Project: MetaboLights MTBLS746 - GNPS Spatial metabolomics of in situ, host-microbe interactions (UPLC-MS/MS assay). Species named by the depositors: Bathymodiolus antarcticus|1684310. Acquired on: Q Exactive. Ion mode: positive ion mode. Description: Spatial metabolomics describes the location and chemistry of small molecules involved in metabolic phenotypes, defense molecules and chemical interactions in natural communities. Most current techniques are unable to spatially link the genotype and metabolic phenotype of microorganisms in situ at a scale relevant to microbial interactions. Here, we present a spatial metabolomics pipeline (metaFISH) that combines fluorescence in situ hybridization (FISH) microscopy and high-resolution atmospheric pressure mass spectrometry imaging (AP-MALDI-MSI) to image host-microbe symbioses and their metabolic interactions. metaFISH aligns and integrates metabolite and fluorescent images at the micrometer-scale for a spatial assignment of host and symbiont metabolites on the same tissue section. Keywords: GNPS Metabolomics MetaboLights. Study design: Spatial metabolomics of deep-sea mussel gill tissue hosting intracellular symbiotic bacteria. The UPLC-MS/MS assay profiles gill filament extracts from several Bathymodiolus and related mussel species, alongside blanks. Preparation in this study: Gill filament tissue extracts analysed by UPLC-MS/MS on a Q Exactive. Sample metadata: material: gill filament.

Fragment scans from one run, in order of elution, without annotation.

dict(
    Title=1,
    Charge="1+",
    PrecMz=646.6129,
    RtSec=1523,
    peaks=[(306.315, 11), (318.315, 100), (336.325, 15)]
)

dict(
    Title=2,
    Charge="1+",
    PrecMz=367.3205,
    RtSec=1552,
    peaks=[(55.055, 20), (57.034, 27), (57.071, 43), (59.050, 7), (67.055, 30), (69.071, 73), (71.086, 26), (79.055, 8), (81.070, 62), (83.086, 85), (85.102, 20), (93.070, 15), (95.086, 76), (97.065, 11), (97.102, 70), (101.060, 9), (107.086, 16), (109.102, 44), (111.080, 8), (111.117, 23), (119.085, 7), (121.101, 40), (123.117, 23), (125.096, 6), (133.101, 8), (135.117, 33), (137.132, 9), (145.101, 4), (147.116, 8), (149.132, 21), (159.117, 15), (163.147, 8), (187.148, 4), (275.273, 4), (293.283, 8), (367.318, 100)]
)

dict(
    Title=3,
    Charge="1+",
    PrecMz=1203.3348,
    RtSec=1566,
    peaks=[(91.058, 28), (149.045, 27), (167.055, 65), (168.054, 6), (221.084, 27), (222.084, 5), (225.043, 66), (226.042, 11), (227.022, 6), (239.095, 95), (240.095, 18), (268.978, 3), (281.050, 12), (282.051, 3), (285.009, 39), (286.009, 9), (299.061, 100), (300.062, 29), (303.020, 2), (341.016, 8), (342.016, 3), (342.997, 3), (344.976, 18), (345.976, 6), (355.069, 48), (356.070, 19), (359.028, 85), (360.028, 32), (373.080, 3), (400.984, 3), (415.036, 13), (416.036, 6), (418.995, 10), (419.995, 5), (429.088, 5), (430.089, 2)]
)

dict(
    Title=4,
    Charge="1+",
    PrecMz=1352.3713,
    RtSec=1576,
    peaks=[(149.045, 25), (167.055, 65), (168.054, 5), (169.052, 4), (221.084, 26), (222.083, 4), (225.043, 68), (226.042, 10), (227.022, 6), (227.039, 6), (239.095, 100), (240.095, 17), (241.091, 8), (281.050, 10), (285.009, 36), (286.009, 8), (287.006, 5), (299.061, 91), (300.061, 22), (301.058, 13), (341.016, 6), (344.976, 15), (345.976, 5), (346.972, 3), (355.069, 46), (356.070, 16), (357.066, 10), (359.028, 72), (360.028, 22), (361.025, 15), (415.036, 9), (416.036, 5), (418.995, 11), (419.995, 4), (420.992, 3), (429.088, 5)]
)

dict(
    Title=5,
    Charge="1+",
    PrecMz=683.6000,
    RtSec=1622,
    peaks=[(55.019, 65), (57.071, 3), (71.086, 3), (73.029, 7), (85.102, 2), (89.006, 48), (115.021, 37), (143.016, 100), (161.027, 5), (223.063, 3)]
)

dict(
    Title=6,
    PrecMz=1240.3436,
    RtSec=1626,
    peaks=[(91.058, 20), (149.045, 9), (167.055, 59), (168.055, 3), (221.084, 10), (223.064, 14), (225.043, 62), (226.042, 8), (227.022, 5), (227.040, 2), (239.095, 86), (240.095, 10), (241.091, 3), (268.978, 3), (281.050, 7), (285.010, 45), (286.009, 7), (295.103, 2), (299.062, 100), (300.062, 18), (301.058, 5), (303.021, 4), (341.016, 4), (342.996, 3), (344.976, 10), (355.070, 66), (356.070, 14), (357.067, 5), (359.028, 69), (360.028, 16), (361.026, 5), (373.080, 4), (415.037, 8), (418.995, 7), (419.995, 2), (429.088, 6)]
)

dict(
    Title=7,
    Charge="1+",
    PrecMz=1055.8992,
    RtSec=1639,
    peaks=[(85.102, 5), (215.033, 3), (271.096, 20), (281.081, 6), (293.154, 10), (309.075, 4), (319.133, 11), (337.143, 20), (349.216, 20), (365.138, 30), (375.195, 33), (393.206, 19), (403.190, 5), (405.279, 11), (421.201, 100), (431.258, 17), (449.268, 12), (460.333, 4), (477.264, 29), (487.320, 3), (505.330, 3)]
)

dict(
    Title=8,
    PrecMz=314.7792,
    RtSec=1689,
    peaks=[(67.055, 2), (80.948, 100), (81.070, 3), (82.945, 27), (121.101, 9), (138.907, 7), (139.112, 20), (140.904, 5), (149.096, 3), (157.123, 3), (196.865, 3), (198.862, 5), (203.128, 19)]
)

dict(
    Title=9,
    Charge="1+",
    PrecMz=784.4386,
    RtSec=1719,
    peaks=[(80.948, 65), (82.946, 24), (95.086, 2), (125.001, 3), (138.906, 2), (140.904, 3), (163.905, 2), (184.073, 96), (196.865, 27), (198.862, 39), (200.859, 13), (223.818, 2), (223.925, 2), (239.068, 2), (239.120, 2), (254.823, 34), (256.821, 100), (258.818, 47), (260.815, 11), (314.778, 11), (316.776, 23), (318.773, 9), (368.969, 2), (370.740, 4), (372.737, 16), (374.735, 32), (376.731, 11), (430.696, 8), (432.693, 14), (434.690, 4), (465.408, 2), (478.959, 2), (511.400, 2), (531.380, 2), (742.273, 2), (780.930, 2)]
)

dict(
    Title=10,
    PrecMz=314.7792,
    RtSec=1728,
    peaks=[(66.965, 5), (66.967, 2), (80.948, 100), (81.070, 3), (82.945, 25), (121.101, 11), (138.907, 5), (139.112, 19), (140.904, 5), (149.096, 3), (157.122, 4), (185.117, 3), (196.865, 4), (198.862, 7), (203.128, 21)]
)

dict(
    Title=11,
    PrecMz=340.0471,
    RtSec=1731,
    peaks=[(59.050, 22), (88.064, 29), (177.043, 32), (179.041, 100), (181.037, 38), (283.706, 25), (312.298, 24), (315.678, 28)]
)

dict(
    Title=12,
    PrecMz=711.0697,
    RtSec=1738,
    peaks=[(57.071, 3), (71.038, 5), (78.004, 3), (87.995, 3), (88.064, 13), (177.043, 100), (179.041, 50), (181.038, 4), (230.046, 3), (234.823, 3), (283.049, 37), (285.047, 42), (287.044, 7), (294.309, 4), (314.155, 3), (336.053, 34), (338.050, 49), (340.047, 20), (382.192, 3), (393.049, 4), (443.457, 3), (446.055, 4), (446.226, 4), (459.400, 4), (494.756, 4), (497.929, 4), (554.055, 4)]
)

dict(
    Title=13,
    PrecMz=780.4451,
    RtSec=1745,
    peaks=[(57.071, 3), (71.086, 3), (80.890, 2), (80.948, 74), (82.946, 18), (96.890, 7), (97.102, 3), (196.865, 44), (198.862, 24), (254.824, 100), (255.145, 2), (256.821, 83), (258.818, 20), (285.731, 2), (312.782, 22), (314.779, 38), (316.776, 4), (339.185, 3), (370.741, 17), (372.737, 34), (374.735, 13), (428.699, 9), (430.696, 13), (432.693, 12), (484.689, 2), (490.652, 3)]
)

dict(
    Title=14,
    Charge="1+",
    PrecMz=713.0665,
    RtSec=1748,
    peaks=[(50.004, 3), (71.038, 7), (81.071, 4), (83.086, 3), (85.909, 3), (88.064, 23), (90.061, 3), (95.086, 5), (97.102, 7), (109.102, 5), (175.049, 3), (177.044, 81), (179.041, 100), (181.038, 24), (182.005, 3), (196.068, 3), (232.044, 5), (234.041, 4), (283.050, 20), (285.047, 66), (287.044, 33), (292.832, 3), (301.719, 3), (336.053, 16), (338.050, 57), (340.047, 50), (342.045, 7), (391.053, 12), (393.051, 5), (444.057, 5), (446.051, 6), (447.394, 4), (448.050, 5)]
)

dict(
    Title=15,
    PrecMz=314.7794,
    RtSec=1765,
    peaks=[(80.948, 100), (81.070, 3), (82.946, 26), (121.102, 10), (138.906, 7), (139.112, 20), (140.904, 7), (149.096, 3), (157.122, 2), (167.107, 2), (185.117, 4), (196.866, 3), (198.862, 6), (203.128, 22)]
)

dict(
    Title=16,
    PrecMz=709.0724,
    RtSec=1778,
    peaks=[(80.949, 9), (88.064, 11), (93.037, 7), (108.132, 6), (171.869, 5), (177.043, 100), (179.040, 33), (283.050, 33), (285.047, 36), (336.053, 31), (338.050, 26), (338.789, 6), (618.176, 7)]
)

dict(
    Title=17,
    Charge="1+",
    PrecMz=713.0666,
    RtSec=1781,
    peaks=[(69.082, 3), (71.038, 11), (71.086, 3), (73.035, 3), (88.064, 21), (96.894, 5), (118.969, 3), (145.160, 3), (177.043, 82), (179.041, 100), (181.037, 25), (215.153, 3), (230.047, 5), (232.044, 6), (236.164, 3), (258.221, 4), (283.050, 23), (285.047, 64), (287.044, 49), (298.168, 3), (302.680, 3), (336.053, 19), (338.050, 55), (340.047, 49), (342.044, 15), (356.318, 3), (374.398, 4), (391.052, 14), (393.048, 4), (438.883, 3), (446.055, 4), (490.973, 3), (666.109, 4), (669.422, 4)]
)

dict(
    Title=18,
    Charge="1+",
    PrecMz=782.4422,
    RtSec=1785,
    peaks=[(57.071, 2), (71.086, 3), (80.948, 62), (81.071, 2), (82.945, 24), (83.086, 3), (85.102, 4), (95.086, 8), (138.906, 9), (140.903, 4), (184.073, 24), (196.865, 34), (198.862, 28), (200.859, 3), (230.100, 2), (236.300, 3), (254.823, 46), (256.821, 100), (258.818, 40), (312.782, 15), (314.779, 29), (316.776, 17), (318.040, 2), (370.741, 8), (372.737, 26), (374.735, 20), (376.732, 2), (430.697, 12), (432.693, 16), (488.654, 2), (490.651, 3), (509.455, 3), (523.468, 4), (537.488, 2), (751.377, 2)]
)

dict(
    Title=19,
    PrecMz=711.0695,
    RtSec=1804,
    peaks=[(68.032, 3), (71.038, 7), (80.949, 3), (88.064, 19), (92.898, 3), (110.996, 3), (147.108, 3), (177.044, 100), (179.041, 68), (181.038, 7), (232.044, 4), (247.825, 3), (283.050, 46), (285.047, 53), (287.044, 19), (336.052, 31), (338.050, 38), (340.048, 16), (391.053, 4), (393.049, 3), (446.054, 6), (683.372, 4)]
)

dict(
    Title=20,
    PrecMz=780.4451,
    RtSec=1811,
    peaks=[(57.071, 2), (80.948, 80), (82.945, 17), (95.982, 2), (110.865, 2), (138.907, 4), (140.904, 4), (196.865, 43), (198.862, 23), (199.042, 2), (243.136, 2), (254.824, 88), (256.821, 100), (258.286, 2), (258.818, 16), (312.783, 21), (314.779, 31), (316.776, 5), (354.193, 3), (370.741, 19), (372.738, 37), (374.735, 13), (428.700, 4), (430.697, 19), (432.693, 10)]
)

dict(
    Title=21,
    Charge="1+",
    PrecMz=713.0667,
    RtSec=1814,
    peaks=[(57.071, 3), (67.055, 3), (71.038, 16), (73.035, 4), (80.948, 3), (81.071, 5), (85.905, 3), (88.064, 19), (90.061, 4), (95.086, 4), (135.893, 3), (164.879, 3), (177.044, 92), (179.041, 100), (181.038, 16), (230.046, 4), (232.043, 5), (283.050, 28), (285.047, 59), (287.044, 37), (289.042, 6), (299.125, 3), (336.053, 22), (338.049, 58), (340.047, 42), (341.007, 3), (342.044, 15), (343.006, 4), (357.418, 3), (391.053, 15), (393.049, 14), (446.055, 6), (574.082, 4), (638.661, 4), (645.613, 4), (698.761, 4)]
)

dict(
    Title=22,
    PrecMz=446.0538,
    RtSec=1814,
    peaks=[(60.065, 5), (71.038, 11), (73.047, 28), (73.985, 5), (81.070, 6), (88.064, 9), (90.061, 6), (90.870, 5), (91.058, 74), (92.057, 6), (96.894, 12), (96.922, 24), (121.159, 4), (149.045, 7), (167.056, 30), (168.055, 7), (177.044, 50), (179.041, 55), (181.038, 12), (183.842, 6), (225.044, 6), (236.972, 5), (236.983, 6), (322.710, 6), (343.996, 7), (359.028, 31), (360.028, 100)]
)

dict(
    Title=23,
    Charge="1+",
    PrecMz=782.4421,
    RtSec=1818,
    peaks=[(57.071, 3), (69.071, 3), (80.948, 80), (81.071, 4), (82.945, 24), (95.086, 4), (109.101, 2), (111.117, 2), (138.906, 7), (140.903, 3), (184.073, 24), (196.865, 32), (198.862, 32), (200.859, 8), (254.824, 56), (256.821, 100), (258.818, 35), (312.782, 17), (314.779, 34), (316.776, 17), (318.772, 2), (328.308, 2), (370.741, 7), (372.738, 29), (374.735, 22), (376.732, 2), (428.698, 3), (430.697, 13), (432.693, 9), (490.652, 2), (509.455, 4), (537.484, 2)]
)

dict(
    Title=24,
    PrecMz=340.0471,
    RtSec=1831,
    peaks=[(61.897, 18), (71.038, 34), (88.064, 19), (90.056, 25), (92.091, 17), (108.943, 16), (152.980, 18), (160.166, 22), (179.040, 100), (322.951, 19)]
)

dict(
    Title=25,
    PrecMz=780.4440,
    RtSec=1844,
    peaks=[(75.891, 2), (78.095, 2), (80.948, 92), (82.075, 2), (82.945, 16), (115.874, 2), (138.907, 10), (193.882, 2), (196.865, 46), (198.862, 33), (208.041, 2), (216.947, 2), (236.991, 2), (254.824, 100), (256.821, 93), (258.818, 20), (275.014, 2), (312.782, 23), (314.779, 34), (316.777, 5), (370.741, 14), (372.738, 39), (374.735, 12), (428.700, 10), (430.695, 17), (432.693, 5), (462.242, 3), (488.654, 4), (615.414, 3), (664.435, 3), (742.295, 3), (743.958, 3)]
)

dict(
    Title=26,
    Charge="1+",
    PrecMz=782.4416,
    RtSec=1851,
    peaks=[(57.071, 3), (71.086, 3), (80.948, 71), (81.070, 2), (82.945, 18), (96.890, 4), (138.906, 7), (140.904, 2), (184.073, 17), (196.865, 22), (198.862, 27), (200.859, 11), (254.824, 42), (256.821, 100), (258.818, 39), (312.783, 10), (314.779, 24), (316.776, 17), (370.740, 7), (372.738, 27), (374.735, 22), (376.732, 3), (430.697, 10), (432.693, 12), (434.690, 4), (490.652, 3), (509.456, 2), (514.179, 2), (523.473, 4), (537.486, 4), (692.661, 2)]
)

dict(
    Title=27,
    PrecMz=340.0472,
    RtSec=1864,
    peaks=[(57.071, 54), (71.038, 93), (88.064, 63), (90.055, 58), (93.019, 56), (149.133, 61), (164.852, 45), (172.034, 50), (179.041, 100), (180.900, 45), (229.100, 54), (233.117, 48), (251.029, 50), (276.337, 54)]
)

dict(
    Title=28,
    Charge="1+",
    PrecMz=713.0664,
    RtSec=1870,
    peaks=[(59.010, 4), (71.038, 10), (77.946, 5), (88.064, 20), (90.061, 6), (95.086, 7), (96.889, 6), (130.936, 4), (138.060, 4), (177.044, 97), (179.041, 100), (181.038, 27), (214.267, 5), (232.044, 5), (283.050, 43), (285.047, 84), (287.044, 47), (336.053, 23), (338.050, 61), (340.047, 53), (342.045, 14), (386.974, 4), (391.052, 7), (393.049, 6), (444.056, 7), (446.053, 7)]
)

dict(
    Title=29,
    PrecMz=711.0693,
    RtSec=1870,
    peaks=[(68.967, 4), (86.038, 3), (88.064, 21), (95.086, 5), (96.894, 5), (105.090, 4), (158.149, 4), (177.044, 100), (179.041, 63), (181.038, 5), (283.050, 33), (285.046, 46), (287.043, 7), (336.053, 34), (338.050, 57), (340.047, 17), (389.056, 5), (391.055, 8), (393.053, 5), (404.945, 4), (472.085, 4), (520.818, 4), (542.926, 4), (656.825, 4), (689.536, 5)]
)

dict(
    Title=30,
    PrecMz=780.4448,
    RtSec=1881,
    peaks=[(58.085, 2), (71.086, 2), (80.948, 89), (82.945, 18), (83.086, 3), (96.890, 9), (137.955, 2), (138.906, 5), (140.903, 3), (184.073, 3), (187.895, 2), (196.865, 39), (198.862, 27), (200.859, 3), (236.799, 3), (254.824, 100), (256.821, 96), (258.818, 17), (312.782, 24), (314.779, 34), (316.777, 11), (336.303, 2), (370.740, 15), (372.738, 51), (374.735, 11), (428.698, 8), (430.697, 19), (432.693, 10), (645.452, 2), (742.399, 3)]
)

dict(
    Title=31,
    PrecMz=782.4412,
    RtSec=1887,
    peaks=[(57.071, 4), (71.086, 4), (80.948, 72), (81.070, 3), (82.945, 21), (85.102, 3), (95.086, 4), (97.102, 2), (109.102, 3), (138.906, 8), (140.903, 3), (184.073, 24), (196.865, 23), (198.862, 37), (200.859, 4), (216.768, 2), (254.824, 59), (256.821, 100), (258.818, 36), (260.815, 2), (312.782, 17), (314.779, 31), (316.776, 13), (370.740, 8), (372.738, 28), (374.735, 26), (376.732, 3), (405.888, 2), (428.701, 3), (430.696, 13), (432.693, 16), (509.457, 4), (523.473, 2), (537.488, 3)]
)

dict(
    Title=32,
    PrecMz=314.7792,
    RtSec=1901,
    peaks=[(80.948, 100), (82.945, 26), (121.101, 10), (138.906, 8), (139.112, 20), (140.904, 6), (149.096, 3), (157.122, 3), (167.107, 3), (185.117, 3), (196.865, 4), (198.862, 6), (203.128, 22)]
)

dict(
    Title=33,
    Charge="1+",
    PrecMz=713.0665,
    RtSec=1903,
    peaks=[(55.010, 3), (57.071, 3), (71.038, 6), (71.086, 3), (73.929, 3), (88.064, 21), (90.061, 6), (96.894, 7), (97.102, 4), (109.102, 5), (112.033, 3), (117.902, 3), (150.024, 3), (177.043, 89), (179.040, 100), (181.038, 24), (232.044, 14), (234.040, 4), (273.829, 3), (273.949, 3), (283.050, 30), (285.047, 71), (287.044, 36), (289.042, 4), (336.053, 30), (338.050, 54), (340.046, 52), (342.044, 17), (359.704, 3), (391.053, 7), (393.050, 6), (444.055, 7), (446.053, 13), (519.433, 4), (671.206, 4)]
)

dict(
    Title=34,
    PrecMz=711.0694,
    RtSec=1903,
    peaks=[(52.969, 3), (71.038, 5), (75.993, 4), (88.064, 14), (107.854, 3), (127.069, 3), (177.043, 100), (179.041, 59), (181.038, 7), (202.134, 4), (230.047, 5), (232.044, 4), (265.144, 4), (283.049, 29), (285.047, 55), (287.044, 7), (308.787, 4), (336.053, 30), (338.050, 48), (340.047, 16), (354.721, 4), (367.387, 4), (391.053, 5), (444.057, 4), (459.138, 3), (492.707, 4), (658.065, 4)]
)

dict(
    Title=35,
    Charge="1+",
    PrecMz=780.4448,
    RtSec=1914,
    peaks=[(80.948, 84), (82.945, 18), (138.907, 8), (157.855, 2), (196.865, 37), (198.862, 30), (200.859, 4), (208.050, 2), (236.799, 3), (254.824, 99), (256.821, 100), (258.818, 17), (288.283, 2), (296.844, 2), (312.782, 20), (314.779, 30), (316.777, 5), (328.286, 2), (370.740, 20), (372.738, 40), (374.734, 14), (377.034, 2), (410.501, 2), (428.700, 11), (430.696, 19), (432.693, 10), (469.425, 2), (484.078, 3), (488.656, 3), (490.651, 5)]
)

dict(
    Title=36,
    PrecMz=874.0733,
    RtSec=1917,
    peaks=[(71.086, 13), (80.948, 10), (93.037, 17), (177.044, 21), (179.040, 21), (181.038, 11), (283.050, 15), (285.047, 65), (287.044, 52), (314.026, 19), (336.052, 24), (337.052, 48), (338.050, 100), (339.048, 94), (340.047, 88), (341.044, 15), (342.043, 14), (367.030, 12), (392.053, 11), (689.108, 13)]
)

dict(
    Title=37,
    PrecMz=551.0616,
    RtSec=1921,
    peaks=[(57.071, 11), (71.086, 4), (80.948, 10), (82.945, 5), (93.037, 5), (95.086, 3), (107.050, 4), (149.060, 2), (196.865, 2), (198.863, 5), (200.859, 2), (256.821, 4), (327.078, 13), (383.140, 53), (439.203, 100), (495.266, 79)]
)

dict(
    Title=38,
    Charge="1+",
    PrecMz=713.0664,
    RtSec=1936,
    peaks=[(57.071, 4), (60.045, 5), (71.038, 17), (73.035, 3), (88.064, 8), (90.061, 4), (128.080, 3), (131.915, 4), (133.918, 3), (151.817, 3), (177.043, 90), (179.040, 100), (181.038, 19), (232.043, 7), (283.050, 19), (285.047, 71), (287.044, 49), (289.040, 4), (336.053, 18), (338.050, 58), (340.047, 45), (342.043, 4), (391.053, 16), (393.050, 15), (444.056, 8), (446.053, 9), (523.774, 4), (537.005, 4), (651.799, 4)]
)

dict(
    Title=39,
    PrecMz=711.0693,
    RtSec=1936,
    peaks=[(71.038, 8), (88.064, 15), (91.913, 4), (136.848, 3), (137.920, 4), (177.044, 100), (179.041, 71), (181.037, 7), (209.935, 4), (283.050, 43), (285.047, 60), (287.044, 6), (294.180, 4), (320.230, 4), (327.696, 4), (336.053, 28), (338.050, 51), (340.047, 20), (425.024, 3), (433.331, 4), (444.056, 4), (495.882, 4), (503.768, 4), (618.439, 4)]
)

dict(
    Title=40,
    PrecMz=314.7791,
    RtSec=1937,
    peaks=[(80.948, 100), (81.071, 3), (82.946, 24), (121.101, 8), (138.906, 7), (139.112, 21), (140.903, 5), (149.096, 2), (185.118, 3), (196.865, 5), (198.862, 6), (203.128, 23)]
)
